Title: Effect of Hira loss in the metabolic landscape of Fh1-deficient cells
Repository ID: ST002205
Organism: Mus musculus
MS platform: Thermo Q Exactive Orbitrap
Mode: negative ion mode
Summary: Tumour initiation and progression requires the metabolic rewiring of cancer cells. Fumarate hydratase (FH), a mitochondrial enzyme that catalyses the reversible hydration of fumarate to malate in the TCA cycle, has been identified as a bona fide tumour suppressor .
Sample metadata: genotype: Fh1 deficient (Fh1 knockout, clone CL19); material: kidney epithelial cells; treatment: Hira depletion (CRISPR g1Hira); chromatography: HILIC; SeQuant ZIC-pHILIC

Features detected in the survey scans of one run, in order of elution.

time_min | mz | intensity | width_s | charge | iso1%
5.89 | 214.057 | 9.9e4 | 15 | - | -
5.91 | 103.999 | 6.7e5 | 54 | - | -
5.91 | 171.078 | 1.2e5 | 48 | - | -
5.91 | 187.038 | 8.3e4 | 12 | - | -
5.93 | 311.115 | 2.8e5 | 18 | - | -
5.95 | 333.013 | 3.1e5 | 19 | 1 | 12
5.95 | 78.919 | 2.6e5 | 89 | - | -
5.95 | 255.035 | 1.8e5 | 18 | - | -
5.95 | 79.956 | 9.1e4 | 23 | - | -
5.97 | 219.187 | 9.5e4 | 43 | - | -
6.01 | 80.917 | 6.7e5 | 4 | - | -
6.01 | 231.996 | 1.1e5 | 21 | - | -
6.01 | 219.167 | 8.3e4 | 14 | - | -
6.03 | 200.024 | 7.0e5 | 35 | 1 | 5
6.03 | 266.125 | 9.6e4 | 14 | - | -
6.05 | 232.986 | 2.7e5 | 19 | - | -
6.06 | 137.987 | 8.0e4 | 64 | - | -
6.10 | 230.988 | 3.1e5 | 16 | - | -
6.10 | 288.022 | 1.2e5 | 19 | - | -
6.10 | 325.145 | 8.6e4 | 21 | - | -
6.14 | 80.965 | 2.6e5 | 6 | - | -
6.16 | 116.080 | 1.9e5 | 72 | - | -
6.18 | 129.092 | 1.0e6 | 163 | - | -
6.18 | 130.087 | 7.7e5 | 9 | - | -
6.18 | 83.025 | 1.4e5 | 9 | - | -
6.18 | 106.041 | 1.3e5 | 8 | - | -
6.22 | 142.917 | 7.8e5 | 9 | - | -
6.24 | 80.965 | 2.7e5 | 6 | - | -
6.26 | 140.920 | 9.2e5 | 11 | - | -
6.26 | 330.862 | 6.9e5 | 28 | - | -
6.26 | 304.681 | 3.7e5 | 21 | - | -
6.26 | 300.686 | 1.1e5 | 15 | - | -
6.26 | 167.054 | 1.0e5 | 20 | - | -
6.26 | 464.132 | 8.0e4 | 26 | - | -
6.28 | 266.741 | 5.1e5 | 37 | - | -
6.28 | 255.882 | 2.9e5 | 29 | 1 | 16
6.28 | 166.062 | 1.0e5 | 141 | - | -
6.28 | 462.134 | 7.9e4 | 34 | - | -
6.30 | 142.917 | 9.6e5 | 5 | - | -
6.30 | 169.850 | 5.9e5 | 22 | - | -
6.30 | 268.740 | 5.4e5 | 35 | - | -
6.30 | 167.852 | 3.7e5 | 23 | - | -
6.30 | 270.739 | 1.9e5 | 40 | - | -
6.30 | 220.767 | 1.8e5 | 26 | - | -
6.30 | 93.019 | 9.7e4 | 199 | - | -
6.30 | 375.101 | 8.1e4 | 33 | - | -
6.30 | 312.852 | 8.1e4 | 23 | - | -
6.32 | 222.765 | 4.4e5 | 25 | - | -
6.32 | 306.679 | 3.0e5 | 20 | - | -
6.32 | 302.683 | 3.0e5 | 20 | - | -
6.32 | 253.884 | 2.8e5 | 30 | - | -
6.32 | 308.677 | 1.4e5 | 21 | - | -
6.32 | 226.761 | 1.0e5 | 20 | - | -
6.34 | 224.763 | 3.5e5 | 25 | - | -
6.34 | 305.680 | 2.5e5 | 18 | - | -
6.34 | 171.848 | 1.6e5 | 25 | - | -
6.36 | 130.088 | 7.7e5 | 77 | - | -
6.36 | 303.682 | 4.7e5 | 16 | - | -
6.36 | 264.743 | 2.2e5 | 36 | - | -
6.36 | 256.880 | 2.1e5 | 27 | - | -
6.36 | 166.047 | 9.2e4 | 147 | - | -
6.38 | 301.684 | 3.6e5 | 16 | - | -
6.40 | 332.860 | 7.3e5 | 30 | 1 | 19
6.40 | 290.007 | 2.4e5 | 25 | - | -
6.40 | 292.005 | 2.0e5 | 29 | - | -
6.40 | 299.686 | 1.2e5 | 16 | - | -
6.42 | 463.128 | 3.4e5 | 33 | - | -
6.42 | 331.862 | 1.5e5 | 25 | - | -
6.42 | 256.087 | 1.3e5 | 155 | - | -
6.42 | 314.850 | 1.0e5 | 27 | - | -
6.44 | 461.131 | 2.9e5 | 34 | - | -
6.44 | 410.837 | 7.7e4 | 26 | - | -
6.45 | 260.731 | 1.9e5 | 11 | - | -
6.45 | 125.900 | 1.4e5 | 9 | - | -
6.45 | 373.103 | 7.6e4 | 32 | - | -
6.47 | 96.970 | 9.9e5 | 6 | - | -
6.47 | 257.734 | 2.0e5 | 8 | - | -
6.47 | 259.732 | 1.8e5 | 8 | - | -
6.47 | 258.733 | 1.5e5 | 13 | - | -
6.47 | 262.729 | 9.9e4 | 11 | - | -
6.47 | 167.054 | 9.8e4 | 20 | - | -
6.47 | 79.956 | 9.0e4 | 40 | - | -
6.47 | 261.730 | 8.7e4 | 7 | - | -
6.47 | 255.736 | 7.7e4 | 6 | - | -
6.49 | 123.902 | 3.3e5 | 12 | - | -
6.49 | 176.818 | 2.3e5 | 12 | - | -
6.51 | 98.967 | 7.0e5 | 5 | - | -
6.51 | 73.029 | 4.7e5 | 48 | - | -
6.51 | 178.816 | 3.5e5 | 11 | - | -
6.51 | 213.784 | 2.9e5 | 9 | - | -
6.51 | 215.782 | 2.1e5 | 8 | - | -
6.51 | 180.813 | 1.7e5 | 11 | - | -
6.51 | 211.787 | 1.6e5 | 8 | - | -
6.53 | 214.784 | 1.8e5 | 11 | - | -
6.55 | 216.781 | 1.8e5 | 9 | - | -
6.55 | 95.980 | 1.7e5 | 165 | - | -
6.55 | 212.786 | 8.8e4 | 12 | - | -
6.57 | 218.779 | 9.0e4 | 11 | - | -
6.59 | 224.013 | 1.1e5 | 10 | - | -
6.61 | 169.834 | 9.9e5 | 22 | - | -
6.61 | 220.793 | 1.7e5 | 14 | - | -
6.63 | 154.037 | 8.5e5 | 29 | 1 | 5
6.63 | 103.999 | 5.7e5 | 43 | - | -
6.63 | 171.832 | 4.9e5 | 19 | - | -
6.63 | 222.792 | 2.0e5 | 14 | - | -
6.63 | 173.829 | 1.5e5 | 14 | - | -
6.65 | 224.791 | 1.7e5 | 16 | - | -
6.65 | 216.088 | 1.6e5 | 22 | - | -
6.65 | 132.067 | 1.2e5 | 30 | - | -
6.65 | 210.077 | 8.3e4 | 9 | - | -
6.67 | 134.895 | 8.9e5 | 10 | - | -
6.67 | 167.837 | 8.6e5 | 22 | - | -
6.67 | 80.965 | 2.9e5 | 53 | - | -
6.67 | 172.830 | 1.9e5 | 34 | - | -
6.69 | 136.863 | 4.7e5 | 52 | - | -
6.69 | 170.834 | 3.8e5 | 29 | - | -
6.69 | 168.837 | 2.2e5 | 37 | - | -
6.69 | 127.026 | 1.3e5 | 26 | - | -
6.69 | 145.124 | 1.2e5 | 159 | - | -
6.69 | 201.041 | 1.1e5 | 19 | - | -
6.69 | 197.808 | 1.0e5 | 21 | - | -
6.69 | 242.052 | 9.9e4 | 15 | - | -
6.69 | 231.088 | 7.7e4 | 20 | - | -
6.71 | 130.957 | 1.6e5 | 34 | - | -
6.71 | 120.067 | 1.4e5 | 15 | - | -
6.71 | 331.150 | 1.2e5 | 14 | - | -
6.71 | 258.057 | 8.3e4 | 13 | - | -
6.71 | 138.860 | 8.1e4 | 9 | - | -
6.73 | 134.895 | 9.6e5 | 29 | - | -
6.73 | 80.916 | 8.7e5 | 7 | - | -
6.73 | 174.829 | 7.9e4 | 19 | - | -
6.75 | 311.114 | 2.7e5 | 36 | - | -
6.75 | 323.080 | 2.4e5 | 22 | - | -
6.75 | 106.041 | 1.2e5 | 6 | - | -
6.75 | 83.025 | 1.2e5 | 14 | - | -
6.75 | 126.905 | 1.0e5 | 30 | - | -
6.75 | 156.044 | 8.8e4 | 14 | - | -
6.77 | 229.072 | 2.9e5 | 48 | - | -
6.77 | 71.014 | 2.9e5 | 12 | - | -
6.77 | 310.130 | 2.8e5 | 38 | - | -
6.77 | 176.844 | 2.7e5 | 30 | - | -
6.77 | 180.840 | 1.5e5 | 39 | - | -
6.77 | 308.116 | 1.1e5 | 14 | - | -
6.77 | 361.975 | 9.5e4 | 19 | - | -
6.77 | 347.139 | 8.5e4 | 8 | - | -
6.77 | 110.072 | 8.1e4 | 169 | - | -
6.77 | 317.125 | 8.1e4 | 9 | - | -
6.77 | 97.030 | 8.0e4 | 151 | - | -
6.78 | 154.869 | 1.7e5 | 43 | - | -
6.78 | 422.160 | 1.6e5 | 31 | - | -
6.78 | 363.004 | 1.6e5 | 21 | - | -
6.78 | 440.166 | 1.0e5 | 14 | - | -
6.78 | 575.060 | 8.7e4 | 12 | - | -
6.80 | 256.060 | 2.0e5 | 17 | - | -
6.80 | 459.143 | 1.1e5 | 42 | - | -
6.82 | 212.024 | 5.5e5 | 34 | - | -
6.82 | 296.115 | 2.4e5 | 34 | - | -
6.82 | 217.019 | 2.2e5 | 21 | - | -
6.82 | 293.011 | 2.1e5 | 21 | - | -
6.82 | 284.030 | 1.7e5 | 9 | - | -
6.82 | 261.056 | 1.3e5 | 23 | - | -
6.82 | 259.083 | 1.3e5 | 44 | - | -
6.82 | 245.067 | 1.1e5 | 27 | - | -
6.82 | 445.084 | 1.0e5 | 14 | - | -
6.82 | 275.000 | 8.4e4 | 14 | - | -
6.82 | 295.008 | 8.1e4 | 7 | - | -
6.82 | 319.071 | 8.0e4 | 12 | - | -
6.82 | 299.114 | 7.9e4 | 32 | - | -
6.82 | 330.157 | 7.8e4 | 16 | - | -
6.84 | 178.844 | 2.0e5 | 32 | - | -
6.84 | 217.022 | 1.4e5 | 20 | - | -
6.84 | 548.061 | 9.7e4 | 14 | - | -
6.86 | 113.025 | 5.0e5 | 25 | - | -
6.86 | 155.002 | 8.9e4 | 21 | - | -
6.88 | 215.042 | 4.1e5 | 22 | - | -
6.88 | 457.146 | 2.4e5 | 46 | - | -
6.88 | 549.058 | 1.9e5 | 17 | - | -
6.88 | 178.840 | 1.1e5 | 27 | - | -
6.88 | 141.003 | 9.4e4 | 17 | - | -
6.88 | 404.189 | 9.4e4 | 24 | - | -
6.88 | 403.083 | 9.0e4 | 8 | - | -
6.90 | 215.044 | 5.4e5 | 22 | - | -
6.90 | 94.925 | 3.1e5 | 16 | - | -
6.90 | 215.047 | 2.4e5 | 22 | - | -
6.90 | 360.131 | 1.6e5 | 16 | - | -
6.90 | 285.027 | 1.6e5 | 24 | - | -
6.90 | 214.951 | 1.2e5 | 20 | - | -
6.90 | 125.025 | 1.2e5 | 8 | - | -
6.90 | 396.984 | 8.7e4 | 14 | - | -
6.92 | 471.080 | 4.0e5 | 20 | 1 | 22
6.92 | 149.046 | 1.5e5 | 19 | - | -
6.92 | 135.895 | 1.3e5 | 28 | - | -
6.92 | 308.058 | 1.3e5 | 22 | - | -
6.92 | 244.120 | 1.2e5 | 23 | - | -
6.92 | 247.041 | 1.2e5 | 27 | - | -
6.92 | 507.057 | 1.1e5 | 21 | - | -
6.92 | 160.842 | 7.8e4 | 12 | - | -
6.94 | 360.012 | 6.7e5 | 23 | - | -
6.94 | 162.041 | 3.2e5 | 25 | - | -
6.94 | 354.033 | 2.1e5 | 16 | - | -
